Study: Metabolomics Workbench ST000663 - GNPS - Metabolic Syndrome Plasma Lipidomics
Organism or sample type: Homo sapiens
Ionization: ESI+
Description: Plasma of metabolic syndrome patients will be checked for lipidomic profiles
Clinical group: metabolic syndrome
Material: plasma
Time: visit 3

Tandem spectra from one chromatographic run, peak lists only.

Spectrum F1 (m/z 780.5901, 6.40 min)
x <- c(124.999, 184.072, 580.542, 597.484, 746.546, 758.561, 759.566)
rel <- c(2, 49, 2, 1, 2, 100, 35)

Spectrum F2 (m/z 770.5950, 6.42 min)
x <- c(184.074, 185.082, 579.536, 580.535, 581.538, 601.527, 626.530, 629.531, 753.558)
rel <- c(15, 2, 20, 26, 100, 1, 1, 5, 9)

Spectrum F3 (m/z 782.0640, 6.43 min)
x <- c(86.098, 125.001, 184.074, 185.077, 579.546, 599.486, 722.467, 722.497, 759.565, 760.571, 760.605, 761.544, 761.575)
rel <- c(1, 3, 100, 3, 3, 3, 4, 1, 13, 8, 2, 1, 3)

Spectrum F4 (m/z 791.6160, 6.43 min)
x <- c(184.073, 185.077, 339.281, 550.325, 551.336, 605.546, 606.554, 649.517, 650.522, 784.580, 789.014)
rel <- c(51, 7, 2, 2, 1, 2, 16, 11, 100, 3, 1)

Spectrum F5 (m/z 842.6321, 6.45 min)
x <- c(184.073, 659.490, 783.519, 784.578, 842.631)
rel <- c(16, 1, 1, 100, 23)

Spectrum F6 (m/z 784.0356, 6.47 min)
x <- c(86.097, 125.001, 184.073, 185.077, 496.336, 766.571)
rel <- c(1, 3, 100, 4, 1, 4)

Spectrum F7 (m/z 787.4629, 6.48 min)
x <- c(86.097, 125.000, 184.073, 185.076, 186.078, 187.081, 748.578, 767.572, 772.583, 773.577, 784.058, 784.580, 785.140, 785.593)
rel <- c(2, 3, 100, 23, 13, 1, 1, 1, 84, 3, 2, 93, 1, 4)

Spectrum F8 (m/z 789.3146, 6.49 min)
x <- c(184.075, 185.076, 186.079, 187.077, 506.358, 524.312, 530.534, 625.540, 729.476, 731.617, 772.566, 773.608, 774.601, 775.583, 775.617, 784.573, 785.583, 786.091, 786.574, 786.603, 787.582, 787.608)
rel <- c(100, 53, 56, 16, 14, 11, 11, 15, 13, 13, 20, 16, 26, 13, 8, 15, 27, 8, 20, 36, 8, 19)

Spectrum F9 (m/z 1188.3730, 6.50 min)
x <- c(184.073, 734.574, 758.568, 766.568, 767.570, 768.582, 772.583, 773.591, 774.583, 782.556, 784.581, 785.576, 786.582, 792.576, 792.600, 796.577, 807.558, 808.583, 809.583, 809.615, 810.593, 1188.356)
rel <- c(10, 1, 1, 13, 8, 2, 8, 6, 2, 1, 100, 14, 5, 1, 4, 6, 2, 46, 6, 2, 5, 11)

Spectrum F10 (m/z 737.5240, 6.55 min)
x <- c(86.096, 184.073, 185.076, 186.078, 187.086, 734.564, 735.182, 735.223)
rel <- c(3, 100, 35, 23, 6, 12, 3, 4)

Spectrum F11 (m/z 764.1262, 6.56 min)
x <- c(184.073, 185.076, 186.081, 385.266, 499.374, 502.327, 579.498, 579.516, 579.542, 584.565, 705.468, 734.553, 735.559, 736.589, 742.570, 742.602, 743.602)
rel <- c(100, 24, 21, 15, 4, 4, 7, 15, 23, 2, 2, 10, 26, 5, 18, 8, 26)

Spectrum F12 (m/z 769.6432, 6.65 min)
x <- c(184.074, 185.076, 628.534, 760.582, 761.586, 762.585)
rel <- c(48, 6, 1, 100, 62, 1)

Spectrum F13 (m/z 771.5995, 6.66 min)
x <- c(86.098, 125.001, 146.980, 184.073, 185.076, 185.096, 186.078, 478.323, 504.339, 577.516, 599.493, 723.490, 760.582, 761.579, 762.586, 762.640, 763.592, 764.597, 765.602, 769.122, 771.598)
rel <- c(1, 1, 1, 29, 7, 1, 4, 1, 2, 1, 2, 4, 20, 10, 15, 1, 9, 4, 1, 1, 100)

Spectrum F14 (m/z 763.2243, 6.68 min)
x <- c(86.098, 125.000, 184.073, 185.076, 186.078, 760.138)
rel <- c(2, 4, 100, 30, 12, 3)

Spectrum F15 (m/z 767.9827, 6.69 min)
x <- c(124.999, 184.073, 185.078, 313.273, 341.301, 342.315, 584.530, 625.518, 626.518, 627.527, 708.533, 757.620, 758.556, 760.581, 761.577, 765.112)
rel <- c(2, 60, 6, 2, 2, 2, 2, 6, 100, 1, 2, 24, 2, 38, 2, 2)

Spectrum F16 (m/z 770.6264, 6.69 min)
x <- c(125.000, 184.073, 185.076, 186.078, 508.374, 629.539, 760.581, 761.584, 762.587, 763.588)
rel <- c(2, 100, 10, 3, 2, 4, 45, 87, 58, 14)

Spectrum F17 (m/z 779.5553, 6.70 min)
x <- c(184.074, 357.074, 478.331, 491.303, 504.266, 504.343, 577.514, 596.540, 638.411, 651.428, 651.448, 720.527, 739.439, 760.586, 761.583, 762.567, 762.583, 779.551)
rel <- c(9, 3, 13, 1, 1, 24, 10, 3, 6, 5, 6, 12, 3, 18, 22, 3, 1, 100)

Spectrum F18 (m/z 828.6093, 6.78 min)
x <- c(184.073, 185.077, 786.596, 810.597, 811.595, 812.599, 812.625, 828.604)
rel <- c(18, 1, 2, 11, 14, 2, 1, 100)

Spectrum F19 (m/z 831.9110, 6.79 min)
x <- c(184.073, 185.076, 810.597, 811.601, 812.600)
rel <- c(43, 3, 100, 90, 2)

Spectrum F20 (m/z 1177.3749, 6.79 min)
x <- c(184.073, 732.603, 733.601, 733.641, 734.562, 749.584, 757.595, 758.571, 760.541, 760.593, 761.591, 761.625, 782.568, 786.581, 786.619, 787.609, 810.568, 810.602, 811.590, 834.588, 835.601, 1177.384)
rel <- c(42, 16, 16, 16, 12, 33, 62, 27, 17, 12, 25, 12, 29, 41, 58, 17, 23, 100, 19, 26, 35, 26)

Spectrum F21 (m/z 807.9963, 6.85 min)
x <- c(125.000, 184.073, 185.076, 786.595, 787.599, 788.603)
rel <- c(1, 49, 4, 100, 94, 3)

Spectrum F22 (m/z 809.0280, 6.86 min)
x <- c(86.098, 125.000, 146.984, 184.073, 185.075, 186.077, 187.079, 603.540, 625.514, 749.509, 786.071, 786.597, 787.599, 788.602, 789.604, 790.636)
rel <- c(1, 1, 1, 78, 10, 3, 1, 2, 6, 9, 1, 41, 100, 84, 31, 2)

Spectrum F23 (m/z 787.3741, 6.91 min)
x <- c(86.098, 125.000, 184.074, 185.076, 524.371, 784.070, 785.075)
rel <- c(2, 5, 100, 8, 1, 2, 2)

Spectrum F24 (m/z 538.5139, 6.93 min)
x <- c(147.066, 149.046, 221.086, 223.073, 225.052, 236.235, 264.268, 267.018, 281.051, 282.052, 283.049, 299.062, 300.063, 301.059, 326.968, 328.964, 343.017, 415.038, 417.035, 505.104, 520.508, 521.136)
rel <- c(14, 12, 9, 9, 7, 7, 13, 8, 75, 38, 100, 20, 9, 23, 11, 27, 18, 9, 56, 80, 23, 58)

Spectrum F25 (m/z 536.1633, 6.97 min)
x <- c(147.065, 149.035, 149.045, 149.069, 221.082, 223.062, 225.042, 265.005, 281.052, 299.063, 324.987, 326.960, 326.971, 341.013, 355.058, 359.025, 415.039, 503.066, 503.108, 519.132, 519.154, 536.162)
rel <- c(8, 2, 9, 3, 6, 5, 1, 10, 100, 24, 3, 13, 6, 27, 4, 1, 51, 2, 35, 15, 21, 88)

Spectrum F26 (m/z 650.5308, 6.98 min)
x <- c(91.055, 121.102, 123.120, 133.101, 135.120, 161.137, 175.155, 217.192, 235.200, 259.210, 265.249, 277.215, 339.288, 351.255, 369.348, 381.305, 615.492, 633.481, 633.507, 633.548, 650.525)
rel <- c(2, 2, 1, 2, 1, 1, 2, 3, 4, 5, 1, 4, 74, 1, 2, 3, 100, 3, 17, 2, 44)

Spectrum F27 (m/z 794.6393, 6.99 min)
x <- c(184.073, 653.547)
rel <- c(53, 100)

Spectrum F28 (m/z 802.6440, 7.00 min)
x <- c(125.001, 184.073, 185.077, 186.073, 387.290, 416.290, 653.556, 661.539, 742.570, 744.583, 774.596, 775.594, 776.232, 776.623, 777.601, 786.581, 789.609, 800.062)
rel <- c(5, 100, 8, 2, 3, 2, 6, 3, 4, 35, 92, 48, 3, 9, 3, 2, 2, 6)

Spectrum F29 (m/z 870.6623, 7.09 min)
x <- c(184.074, 812.613, 870.655)
rel <- c(13, 100, 21)

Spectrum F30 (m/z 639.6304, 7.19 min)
x <- c(88.112, 622.284, 622.312, 639.633)
rel <- c(22, 4, 100, 31)

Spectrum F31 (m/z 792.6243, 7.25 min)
x <- c(86.097, 184.073, 185.075, 186.077, 187.083, 651.498, 651.529, 651.564, 792.622)
rel <- c(1, 13, 4, 4, 1, 1, 2, 1, 100)

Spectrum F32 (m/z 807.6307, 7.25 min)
x <- c(184.074, 185.080, 364.345, 504.343, 504.358, 506.354, 579.537, 605.552, 624.567, 647.503, 665.445, 666.551, 720.545, 720.577, 748.554, 785.642, 785.667, 788.600, 788.622, 789.614, 790.620, 807.628)
rel <- c(14, 1, 1, 2, 1, 5, 6, 1, 18, 1, 1, 2, 3, 1, 25, 1, 2, 2, 1, 1, 2, 100)

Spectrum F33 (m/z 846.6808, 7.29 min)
x <- c(184.074, 788.613)
rel <- c(28, 100)

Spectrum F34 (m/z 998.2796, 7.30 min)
x <- c(221.074, 221.089, 223.060, 267.000, 281.051, 297.077, 299.062, 341.013, 341.029, 355.071, 359.029, 371.103, 415.052, 429.088, 445.117, 445.154, 503.106, 519.145, 577.137, 963.213, 963.265, 998.286)
rel <- c(1, 1, 3, 3, 4, 2, 4, 7, 1, 24, 1, 24, 3, 19, 20, 1, 8, 2, 1, 3, 2, 100)

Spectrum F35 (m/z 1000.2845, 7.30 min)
x <- c(281.052, 297.077, 341.018, 342.021, 355.069, 356.069, 357.063, 371.102, 372.103, 373.101, 429.095, 430.089, 431.081, 445.118, 446.125, 447.115, 503.104, 504.110, 505.110, 965.250, 997.058, 1000.285)
rel <- c(3, 3, 5, 2, 18, 7, 6, 15, 5, 8, 11, 10, 4, 9, 5, 4, 4, 6, 6, 12, 2, 100)

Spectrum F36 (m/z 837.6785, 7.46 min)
x <- c(184.072, 185.073, 632.569, 653.551, 653.618, 654.550, 778.548, 778.592, 819.679, 834.955, 837.674)
rel <- c(30, 1, 1, 1, 1, 3, 6, 1, 1, 1, 100)

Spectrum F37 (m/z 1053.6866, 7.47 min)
x <- c(211.130, 219.173, 369.237, 582.316, 696.392, 744.425, 800.480, 822.456, 850.461, 878.543, 906.509, 906.537, 924.515, 934.584, 962.588, 962.622, 980.596, 1000.645, 1018.642, 1036.655, 1036.690, 1053.682)
rel <- c(4, 33, 4, 18, 4, 11, 15, 4, 4, 4, 7, 5, 4, 5, 8, 4, 11, 3, 65, 17, 6, 100)

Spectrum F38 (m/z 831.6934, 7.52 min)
x <- c(184.073, 185.075, 465.344, 773.595, 773.650, 831.686)
rel <- c(24, 1, 1, 1, 24, 100)

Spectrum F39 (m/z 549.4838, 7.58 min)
x <- c(317.106, 335.125, 489.236, 489.254)
rel <- c(20, 41, 50, 100)

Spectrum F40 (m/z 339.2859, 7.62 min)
x <- c(69.074, 93.072, 95.086, 98.977, 114.955, 158.996, 159.033, 177.007, 219.016, 219.050, 237.022, 256.959, 256.982, 339.286)
rel <- c(1, 1, 1, 45, 2, 77, 7, 8, 44, 17, 13, 9, 11, 100)

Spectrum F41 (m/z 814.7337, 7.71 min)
x <- c(86.098, 125.000, 184.074, 185.077, 796.674, 812.063)
rel <- c(2, 4, 100, 28, 12, 6)

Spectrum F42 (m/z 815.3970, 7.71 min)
x <- c(86.099, 125.000, 184.074, 185.077, 186.080, 796.675, 797.671, 812.066)
rel <- c(2, 4, 100, 15, 1, 4, 1, 1)

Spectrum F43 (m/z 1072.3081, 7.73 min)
x <- c(221.086, 267.001, 281.053, 297.086, 341.020, 355.071, 359.026, 371.100, 415.035, 429.088, 445.119, 503.103, 519.132, 577.129, 663.451, 787.661, 799.182, 1021.197, 1037.224, 1037.261, 1037.296, 1072.301)
rel <- c(1, 2, 4, 1, 5, 16, 1, 13, 1, 9, 13, 5, 1, 1, 1, 2, 1, 2, 1, 4, 2, 100)

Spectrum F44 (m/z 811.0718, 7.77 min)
x <- c(184.073, 626.580, 627.586, 648.618, 750.586, 751.578)
rel <- c(53, 6, 51, 4, 5, 100)

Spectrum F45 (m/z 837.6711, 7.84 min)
x <- c(184.073, 652.573, 653.603, 654.608, 777.585, 777.613, 778.603, 834.982, 835.651, 837.669)
rel <- c(2, 2, 3, 11, 3, 1, 22, 1, 1, 100)

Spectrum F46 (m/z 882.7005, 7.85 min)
x <- c(86.098, 184.076, 823.612, 824.645, 882.703)
rel <- c(1, 9, 2, 100, 20)

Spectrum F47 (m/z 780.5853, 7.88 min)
x <- c(184.074, 203.177, 269.229, 322.344, 330.278, 335.335, 361.272, 420.320, 484.269, 484.291, 494.365, 597.478, 639.557, 762.583, 780.582)
rel <- c(3, 2, 1, 2, 1, 1, 26, 19, 1, 1, 2, 1, 10, 1, 100)

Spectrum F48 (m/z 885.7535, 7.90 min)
x <- c(184.073, 809.686, 824.657, 825.653, 825.686, 826.601, 827.690, 885.759)
rel <- c(16, 1, 1, 3, 3, 1, 100, 5)

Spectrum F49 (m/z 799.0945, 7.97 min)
x <- c(71.089, 149.019, 149.028, 167.036, 184.072, 230.247, 391.289, 617.614, 636.612, 780.644)
rel <- c(6, 4, 10, 15, 40, 4, 100, 14, 4, 12)

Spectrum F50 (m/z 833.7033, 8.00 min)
x <- c(184.074, 185.077, 359.259, 360.264, 361.275, 362.269, 472.357, 473.368, 474.370, 650.508, 692.600, 774.504, 774.581, 774.642, 798.663, 830.863, 833.701)
rel <- c(20, 1, 1, 1, 2, 1, 1, 1, 1, 2, 2, 3, 1, 1, 1, 1, 100)

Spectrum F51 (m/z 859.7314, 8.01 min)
x <- c(184.073, 783.675, 800.695, 801.679, 859.728)
rel <- c(24, 2, 2, 100, 22)

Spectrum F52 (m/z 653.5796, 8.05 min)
x <- c(59.063, 59.085, 59.934, 265.252, 339.291, 356.304, 556.426, 603.532, 620.483, 620.515, 651.420, 653.575)
rel <- c(40, 2, 1, 1, 14, 3, 3, 17, 12, 21, 2, 100)

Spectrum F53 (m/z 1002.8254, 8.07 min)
x <- c(149.024, 167.034, 261.151, 279.160, 313.272, 339.288, 339.308, 391.285, 408.316, 577.519, 595.518, 595.537, 612.555, 949.711, 984.749, 985.719, 1002.829)
rel <- c(13, 4, 4, 8, 10, 6, 2, 100, 3, 80, 2, 4, 48, 1, 2, 3, 15)

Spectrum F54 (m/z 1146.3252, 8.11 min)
x <- c(221.081, 266.999, 281.051, 297.080, 299.063, 341.016, 355.069, 369.120, 371.101, 429.088, 445.116, 503.110, 519.136, 577.117, 835.164, 835.665, 836.165, 873.219, 1095.269, 1111.280, 1111.325, 1146.318)
rel <- c(1, 1, 2, 1, 1, 2, 11, 1, 11, 8, 9, 4, 2, 2, 4, 3, 1, 1, 2, 8, 2, 100)

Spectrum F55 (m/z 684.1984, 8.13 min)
x <- c(73.049, 147.069, 207.033, 221.085, 225.044, 239.093, 267.002, 281.051, 285.009, 295.107, 299.071, 324.989, 341.018, 353.920, 355.070, 359.029, 400.985, 418.986, 429.088, 475.012, 489.058, 684.202)
rel <- c(1, 1, 2, 6, 2, 1, 3, 5, 2, 1, 1, 1, 20, 1, 13, 4, 4, 1, 35, 1, 1, 100)

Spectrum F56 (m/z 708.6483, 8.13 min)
x <- c(70.066, 88.080, 88.114, 184.076, 365.224, 495.262, 593.551, 602.580, 603.578, 648.457, 663.452, 663.473, 667.252)
rel <- c(3, 5, 100, 6, 6, 7, 12, 5, 10, 21, 12, 8, 13)

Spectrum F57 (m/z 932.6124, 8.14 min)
x <- c(184.073, 199.075, 203.143, 219.175, 255.138, 311.200, 367.263, 546.264, 566.359, 602.327, 658.380, 708.367, 714.452, 764.414, 764.450, 820.472, 820.510, 845.429, 874.672, 876.513, 876.549, 932.608)
rel <- c(2, 12, 4, 100, 45, 32, 4, 3, 1, 2, 1, 1, 2, 9, 10, 25, 7, 3, 6, 6, 49, 77)

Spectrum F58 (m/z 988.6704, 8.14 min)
x <- c(199.075, 219.175, 255.138, 311.201, 367.263, 423.326, 602.327, 658.374, 658.401, 708.359, 714.447, 764.423, 820.491, 876.549, 876.677, 901.683, 928.651, 928.700, 929.606, 932.612, 988.664)
rel <- c(11, 50, 38, 57, 9, 8, 1, 2, 3, 3, 4, 19, 27, 47, 1, 1, 6, 1, 1, 100, 6)

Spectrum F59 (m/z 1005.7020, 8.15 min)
x <- c(199.075, 219.175, 255.139, 311.200, 365.254, 367.264, 423.324, 602.323, 658.381, 708.365, 714.435, 714.465, 764.423, 820.487, 876.545, 932.608, 988.678, 1005.700)
rel <- c(4, 21, 17, 34, 1, 6, 4, 1, 2, 1, 1, 1, 5, 14, 36, 58, 10, 100)

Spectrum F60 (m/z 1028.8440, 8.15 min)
x <- c(113.135, 149.023, 167.036, 261.151, 279.158, 330.279, 337.273, 339.289, 341.307, 390.033, 391.284, 408.310, 603.533, 621.546, 638.570, 771.521, 993.847, 1011.777, 1028.840)
rel <- c(1, 10, 4, 3, 7, 1, 3, 23, 3, 1, 76, 2, 100, 9, 77, 1, 2, 2, 18)

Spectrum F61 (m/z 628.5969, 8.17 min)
x <- c(223.057, 252.273, 262.253, 264.266, 281.053, 355.054, 355.078, 371.101, 610.593, 628.596)
rel <- c(5, 5, 29, 23, 4, 2, 17, 8, 12, 100)

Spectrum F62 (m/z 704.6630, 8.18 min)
x <- c(59.063, 184.073, 184.102, 185.071, 704.667)
rel <- c(16, 26, 1, 4, 100)

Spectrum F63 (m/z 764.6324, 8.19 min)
x <- c(109.100, 155.107, 184.075, 186.073, 385.282, 465.385, 467.373, 467.395, 491.367, 491.398, 491.408, 493.370, 493.400, 575.498, 575.526, 578.506, 579.532, 579.556, 623.492, 623.517, 747.601, 764.635)
rel <- c(1, 2, 10, 1, 10, 14, 23, 3, 38, 6, 2, 1, 2, 19, 6, 1, 51, 4, 12, 3, 6, 100)
